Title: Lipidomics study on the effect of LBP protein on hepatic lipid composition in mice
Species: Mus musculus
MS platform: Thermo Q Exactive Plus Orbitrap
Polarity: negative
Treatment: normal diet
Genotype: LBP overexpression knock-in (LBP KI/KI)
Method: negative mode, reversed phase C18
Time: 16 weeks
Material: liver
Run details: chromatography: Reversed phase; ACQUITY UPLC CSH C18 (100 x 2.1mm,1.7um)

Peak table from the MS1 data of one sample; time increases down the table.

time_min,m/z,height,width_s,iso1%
7.22,380.7113,6.3e4,45,-
7.24,887.5001,1.1e5,6,-
7.24,336.9392,7.0e4,45,-
7.24,404.9264,6.5e4,114,-
7.24,205.0236,4.1e4,43,-
7.27,857.5130,2.4e5,9,44
7.27,442.8912,1.2e5,30,-
7.27,536.8802,9.9e4,58,-
7.27,692.8510,5.9e4,137,-
7.27,395.9055,5.4e4,43,-
7.27,249.9620,5.0e4,61,-
7.27,411.8782,4.6e4,55,-
7.27,232.9297,4.3e4,14,-
7.27,392.8352,4.2e4,53,-
7.29,368.8865,1.3e5,128,-
7.29,504.8617,1.2e5,46,-
7.29,376.9009,6.6e4,53,-
7.29,401.9227,4.3e4,102,-
7.29,312.8734,4.2e4,167,-
7.29,580.8619,3.7e4,24,-
7.31,582.8773,2.5e5,223,-
7.31,439.8853,9.1e4,216,-
7.31,780.4769,8.4e4,9,55
7.31,743.4823,7.9e4,7,-
7.31,843.4970,6.1e4,6,-
7.31,240.8688,4.9e4,42,-
7.31,740.7802,4.4e4,14,-
7.34,390.8892,1.1e5,87,-
7.34,379.9191,6.9e4,258,-
7.34,215.0639,5.6e4,66,-
7.34,240.9265,5.4e4,63,-
7.34,469.9102,3.7e4,42,-
7.36,436.8742,1.3e5,185,-
7.36,1438.7592,1.1e5,5,-
7.36,694.4258,7.2e4,5,-
7.36,317.9489,5.9e4,102,-
7.36,325.8598,5.6e4,168,-
7.36,571.8654,4.0e4,58,-
7.38,918.5285,6.8e4,11,-
7.38,447.9059,4.5e4,42,-
7.40,916.5269,1.5e5,7,-
7.40,262.8778,7.3e4,30,-
7.40,901.5391,7.2e4,7,-
7.40,203.0906,3.8e4,84,-
7.42,704.4463,1.5e5,7,-
7.42,333.9358,5.0e4,45,-
7.45,831.4984,2.8e5,7,57
7.45,588.8943,2.1e5,105,-
7.45,869.5134,8.3e4,10,60
7.45,308.9138,7.6e4,124,-
7.45,933.5280,5.1e4,6,-
7.47,656.8812,9.1e4,61,-
7.47,702.8074,5.2e4,22,-
7.49,1167.6925,1.3e5,7,82
7.49,776.8103,5.1e4,23,-
7.49,385.9362,4.7e4,107,-
7.49,281.2101,4.7e4,44,-
7.52,306.9169,1.7e5,155,-
7.52,1151.7001,1.6e5,7,76
7.52,510.8780,1.1e5,105,-
7.52,624.8645,8.3e4,126,-
7.52,890.5113,7.4e4,8,-
7.52,243.9449,4.7e4,43,-
7.52,672.8551,4.5e4,18,-
7.54,719.5304,7.1e4,5,-
7.54,244.8862,5.8e4,52,-
7.54,526.8639,5.5e4,31,-
7.54,392.8930,5.5e4,125,-
7.56,472.8304,1.8e5,7,-
7.56,769.4979,1.8e5,7,55
7.56,435.8911,1.4e5,78,-
7.56,336.8566,1.3e5,8,-
7.56,262.7669,1.2e5,10,-
7.56,503.8781,1.0e5,34,-
7.56,239.9476,6.7e4,8,-
7.56,443.8278,6.5e4,18,-
7.56,252.7758,5.8e4,41,-
7.56,608.8067,5.5e4,10,-
7.56,412.8494,5.3e4,12,-
7.56,232.9209,5.2e4,17,-
7.56,272.8333,4.6e4,10,-
7.56,429.8739,4.4e4,33,-
7.56,257.2102,4.2e4,91,-
7.56,275.8774,4.2e4,16,-
7.56,231.8693,3.9e4,65,-
7.58,1085.4746,1.9e5,7,55
7.58,857.5125,1.4e5,10,-
7.58,892.5259,1.2e5,8,-
7.58,694.4260,1.2e5,7,-
7.58,410.8616,5.0e4,33,-
7.61,664.4159,1.1e5,6,-
7.61,1153.4603,9.2e4,5,-
7.61,289.1271,6.1e4,18,-
7.61,215.0235,4.8e4,15,-
7.61,297.1685,4.8e4,50,-
7.61,495.8433,3.9e4,19,-
7.63,362.9384,1.8e5,192,-
7.63,966.5426,1.4e5,6,71
7.63,845.5137,9.1e4,8,-
7.63,901.5410,8.1e4,8,-
7.63,468.8319,7.6e4,18,-
7.63,334.8951,6.0e4,26,-
7.63,232.9129,5.6e4,78,-
7.63,406.8778,5.6e4,44,-
7.63,223.0956,4.3e4,53,-
7.63,299.2205,4.2e4,41,-
7.65,984.5141,2.0e5,7,63
7.65,1052.5015,1.1e5,8,-
7.65,607.4180,8.0e4,6,-
7.65,300.8999,6.7e4,108,-
7.65,404.8792,6.1e4,25,-
7.65,444.8882,5.4e4,38,-
7.65,227.1632,4.0e4,23,-
7.65,259.0340,3.7e4,18,-
7.68,215.0198,1.4e5,468,-
7.68,646.8520,5.4e4,99,-
7.68,506.3326,5.1e4,40,-
7.70,760.4879,1.5e5,7,-
7.70,839.5032,8.9e4,7,-
7.70,869.5137,6.2e4,8,-
7.70,231.1220,4.3e4,14,-
7.70,472.3329,4.1e4,113,-
7.70,207.1007,3.8e4,22,-
7.72,632.4896,6.8e4,6,-
7.72,864.4513,6.6e4,8,-
7.72,257.1011,5.4e4,50,-
7.75,964.4498,2.8e5,10,46
7.75,874.4801,1.8e5,8,-
7.75,745.5458,1.7e5,6,42
7.75,890.4451,1.5e5,8,-
7.75,1032.4369,1.4e5,10,-
7.75,374.9039,1.3e5,48,-
7.75,215.0176,1.2e5,404,-
7.75,948.4231,7.6e4,7,-
7.75,974.4058,6.9e4,6,-
7.75,906.4176,6.5e4,8,-
7.75,420.9036,6.0e4,36,-
7.75,201.6235,5.6e4,7,-
7.75,926.4427,5.1e4,8,-
7.75,954.4211,4.3e4,8,-
7.75,540.8180,4.0e4,7,-
7.77,384.8591,1.3e5,172,-
7.77,203.0583,1.2e5,282,-
7.77,886.4331,7.1e4,7,-
7.77,686.8343,7.0e4,25,-
7.77,1100.4242,6.5e4,8,-
7.77,201.1476,6.3e4,100,-
7.77,980.4249,4.9e4,8,-
7.77,238.8685,4.4e4,76,-
7.79,211.8808,1.9e5,124,-
7.79,226.9641,1.5e5,225,-
7.79,748.5093,7.8e4,6,-
7.79,217.1058,5.9e4,44,-
7.79,745.4792,3.7e4,10,-
7.79,414.9087,3.7e4,10,-
7.81,254.9150,2.3e5,225,-
7.81,875.4847,1.3e5,10,57
7.81,214.1431,4.8e4,64,-
7.81,215.0662,4.6e4,14,-
7.81,253.1425,4.4e4,15,-
7.81,523.0861,4.2e4,7,-
7.86,443.2983,9.5e4,25,-
7.86,341.2671,6.8e4,23,-
7.88,214.6290,2.8e5,7,-
7.88,983.4587,2.5e5,11,65
7.88,1024.4175,2.5e5,6,-
7.88,955.4809,2.3e5,6,-
7.88,214.3847,2.2e5,7,-
7.88,1123.4426,2.0e5,7,64
7.88,999.4436,1.4e5,8,-
7.88,214.6354,1.4e5,7,-
7.88,1009.4665,1.4e5,11,80
7.88,1077.4501,1.3e5,11,-
7.88,956.4303,1.3e5,7,-
7.88,736.4877,1.2e5,8,-
7.88,1067.4287,1.2e5,7,-
7.88,204.0283,1.0e5,33,-
7.88,211.0956,1.0e5,42,-
7.88,214.9509,6.8e4,66,-
7.88,219.8434,6.6e4,28,-
7.88,486.3481,6.5e4,29,-
7.88,275.1480,5.9e4,14,-
7.88,215.1632,5.3e4,39,-
7.91,1197.4476,2.4e5,7,-
7.91,941.4806,2.3e5,13,73
7.91,387.1117,1.6e5,36,-
7.91,241.0235,1.6e5,8,-
7.91,1191.4301,1.5e5,7,65
7.91,1051.4437,1.5e5,11,-
7.91,1010.5301,1.5e5,8,66
7.91,377.0829,1.5e5,19,-
7.91,243.1582,1.3e5,65,-
7.91,239.0905,1.2e5,17,-
7.91,469.0174,1.2e5,6,-
7.91,262.7666,1.1e5,6,-
7.91,255.1581,1.0e5,19,-
7.91,215.0305,8.7e4,58,-
7.91,241.1789,7.2e4,76,-
7.91,271.1168,6.9e4,47,-
7.91,1053.4471,6.5e4,22,-
7.91,255.1219,5.8e4,29,-
7.93,810.5039,2.4e5,7,-
7.93,527.3917,1.0e5,22,-
7.93,271.1896,8.6e4,18,-
7.93,207.0644,8.4e4,42,-
7.93,309.1688,6.5e4,53,-
7.93,271.0052,6.2e4,19,-
7.96,301.5381,1.6e5,15,-
7.96,207.1006,5.5e4,13,-
7.98,960.5142,2.5e5,7,-
7.98,1119.4301,1.0e5,11,-
7.98,1187.4157,8.3e4,10,-
7.98,316.0342,5.9e4,72,-
8.00,1013.4872,2.0e5,7,53
8.00,220.8822,1.7e5,7,-
8.00,1156.4803,1.1e5,6,-
8.00,549.1639,1.0e5,18,-
8.00,329.2311,8.7e4,12,-
8.00,221.1332,8.4e4,6,-
8.00,536.8803,5.5e4,14,-
8.02,842.5118,2.6e5,7,-
8.02,214.9958,1.5e5,472,-
8.02,916.5274,1.1e5,8,-
8.02,458.8769,6.3e4,11,-
8.02,293.2101,5.1e4,35,-
8.05,301.5446,2.2e5,21,-
8.05,1069.4124,1.5e5,6,63
8.05,909.5451,1.2e5,12,-
8.05,931.4809,1.0e5,6,-
8.05,1099.4444,1.0e5,7,-
8.05,910.4999,9.8e4,7,-
8.05,469.0180,7.1e4,17,-
8.05,243.1946,6.3e4,68,-
8.05,213.0132,5.7e4,30,-
8.05,330.9186,5.1e4,40,-
8.07,1105.4622,2.4e5,6,57
8.07,963.4717,1.9e5,7,-
8.07,208.3784,1.9e5,7,-
8.07,891.4720,1.8e5,7,-
8.07,933.4378,1.8e5,6,83
8.07,1031.4585,1.7e5,6,68
8.07,850.4798,1.6e5,10,-
8.07,1001.4250,1.4e5,6,75
8.07,959.4593,1.3e5,6,-
8.07,940.4494,1.3e5,12,-
8.07,953.4640,1.2e5,6,-
8.07,1027.4452,1.1e5,8,-
8.07,1173.4494,1.1e5,6,-
8.07,918.4875,9.9e4,6,-
8.07,208.6294,8.8e4,6,-
8.07,893.4731,8.6e4,6,-
8.07,240.8689,6.2e4,40,-
8.07,332.9194,5.6e4,39,-
8.07,430.9251,5.4e4,39,-
8.07,1008.4358,5.3e4,8,-
8.07,334.8955,5.0e4,7,-
8.07,281.2101,4.9e4,28,-
8.09,872.4623,2.7e5,11,59
8.09,664.4158,2.3e5,7,-
8.09,694.4259,2.1e5,5,-
8.09,241.1062,1.0e5,60,-
8.09,921.5471,1.0e5,5,-
8.09,576.8602,8.8e4,39,-
8.09,989.5360,8.1e4,5,-
8.09,866.4453,8.0e4,8,-
8.09,656.8817,4.3e4,7,-
8.09,262.7670,4.1e4,11,-
8.09,452.8447,3.8e4,33,-
8.12,719.4822,1.5e5,5,-
8.12,308.9138,7.4e4,10,-
8.12,592.8330,7.3e4,40,-
8.12,578.8652,5.7e4,14,-
8.12,400.8449,4.7e4,32,-
8.12,386.8567,4.6e4,17,-
8.12,218.9805,4.4e4,26,-
8.14,877.2102,1.3e5,5,-
8.14,660.8207,6.7e4,12,-
8.14,1056.5212,5.2e4,11,-
8.16,995.5047,2.6e5,8,-
8.16,895.5291,2.3e5,6,60
8.16,1063.4912,1.7e5,6,-
8.16,790.5111,1.7e5,6,52
8.16,769.4975,1.7e5,6,41
8.16,1066.4719,1.3e5,6,-
8.16,1072.4892,1.3e5,7,43
8.16,930.4952,1.1e5,7,-
8.16,998.4858,1.1e5,11,81
8.16,926.4883,1.1e5,7,-
8.16,929.5250,9.9e4,6,-
8.16,900.5706,9.4e4,12,-
8.16,946.4723,8.9e4,8,-
8.16,1014.4583,8.8e4,7,-
8.16,346.0156,7.1e4,35,-
8.16,831.4927,5.5e4,15,-
8.16,942.4670,4.8e4,17,-
8.16,396.8892,4.8e4,31,-
8.16,746.4834,4.2e4,10,-
8.16,634.8216,3.9e4,14,-
8.16,200.1402,3.8e4,7,-
8.16,215.1327,3.7e4,6,-
8.18,314.2397,8.7e4,89,-
8.18,1134.4590,7.2e4,7,-
8.18,200.1352,5.9e4,10,-
8.18,283.2257,4.9e4,17,-
8.18,219.8433,4.8e4,17,-
8.18,228.7967,4.6e4,37,-
8.18,203.0905,4.5e4,37,-
8.18,385.9361,3.9e4,7,-
8.21,1054.5171,2.4e5,7,47
8.21,733.5456,2.3e5,8,45
8.21,854.4905,2.1e5,8,70
8.21,840.5265,1.8e5,7,57
8.21,1122.5034,1.0e5,7,50
8.21,922.4775,9.7e4,8,59
8.21,1116.4876,7.3e4,7,-
8.21,215.0236,5.4e4,12,-
8.21,225.8954,5.0e4,37,-
8.21,279.1583,4.2e4,19,-
8.21,229.1789,4.0e4,17,-
8.23,827.5498,2.0e5,7,-
8.23,862.5549,1.8e5,7,55
8.23,758.4928,1.3e5,8,41
8.23,908.5102,1.1e5,7,-
8.23,876.5016,1.0e5,8,-
8.23,976.4969,8.9e4,8,52
8.23,1090.4722,8.6e4,7,-
8.23,876.5708,7.8e4,6,-
8.23,1048.4996,7.5e4,6,-
8.23,966.4676,6.8e4,12,-
8.23,404.8792,6.1e4,42,-
8.23,223.1321,5.2e4,14,-
8.23,225.1478,5.2e4,12,-
8.23,1015.4627,4.5e4,8,-
8.23,285.1324,4.4e4,12,-
8.23,253.1425,4.3e4,24,-
8.23,229.0698,3.9e4,10,-
8.23,223.0955,3.8e4,10,-
8.23,266.0187,3.7e4,14,-
8.25,814.5113,2.6e5,6,-
8.25,954.4984,1.5e5,6,-
8.25,1096.4874,1.4e5,6,81
8.25,1022.4853,1.2e5,6,53
8.25,1038.4566,1.0e5,6,-
8.25,950.4860,1.0e5,6,-
8.25,206.1350,8.7e4,6,-
8.25,228.9581,7.2e4,14,-
8.25,1106.4467,7.2e4,8,-
8.25,313.1999,6.8e4,35,-
8.25,792.5128,6.2e4,7,-
8.25,228.1585,4.9e4,44,-
8.25,287.1116,4.3e4,31,-
8.28,873.4659,1.4e5,7,-
8.28,866.4450,7.3e4,6,-
8.28,390.9031,4.8e4,29,-
8.28,311.1842,4.5e4,33,-
8.30,1020.5110,9.7e4,6,-
8.30,1087.4888,8.3e4,7,-
8.30,270.2137,6.0e4,43,-
8.30,644.8473,6.0e4,39,-
8.30,325.8598,5.8e4,40,-
8.30,221.1528,4.1e4,17,-
8.32,820.5084,2.3e5,10,50
8.32,333.1330,1.3e5,84,-
8.32,828.4757,1.2e5,10,57
8.32,248.8980,1.0e5,42,-
8.32,823.5453,8.3e4,6,-
8.35,881.4730,2.2e5,6,-
8.35,384.8722,6.7e4,42,-
8.37,1063.4900,2.0e5,7,52
8.37,500.3640,1.7e5,81,-
8.37,988.5329,1.1e5,6,-
8.37,214.8824,7.9e4,6,-
8.37,733.4787,7.8e4,7,-
8.37,1027.4407,6.4e4,6,-
8.37,520.8470,5.4e4,14,-
8.37,255.1218,4.3e4,33,-
8.39,301.5401,1.6e5,6,-
8.39,1024.4985,1.6e5,5,41
8.39,361.1610,6.3e4,32,-
8.39,1088.4848,6.1e4,11,-
8.39,230.0469,4.6e4,8,-
8.39,1013.4882,4.5e4,8,-
8.39,380.2689,4.0e4,13,-
8.39,283.1530,3.8e4,14,-
8.42,816.5265,1.7e5,5,59
8.42,956.5123,1.5e5,7,-
8.42,1098.5041,1.5e5,7,60
8.42,1040.4741,9.1e4,5,-
8.42,1092.4861,9.0e4,7,-
8.42,816.4768,8.8e4,5,-
8.42,878.5186,7.7e4,7,-
8.42,1160.4735,6.9e4,5,-
8.42,1166.4907,6.8e4,5,-
8.42,498.9124,6.8e4,24,-
8.42,206.6389,6.5e4,5,-
8.42,214.9491,6.5e4,40,-
8.42,978.5053,5.4e4,7,-
8.42,412.8494,5.1e4,14,-
8.42,275.1481,4.4e4,29,-
8.42,303.1425,4.3e4,25,-
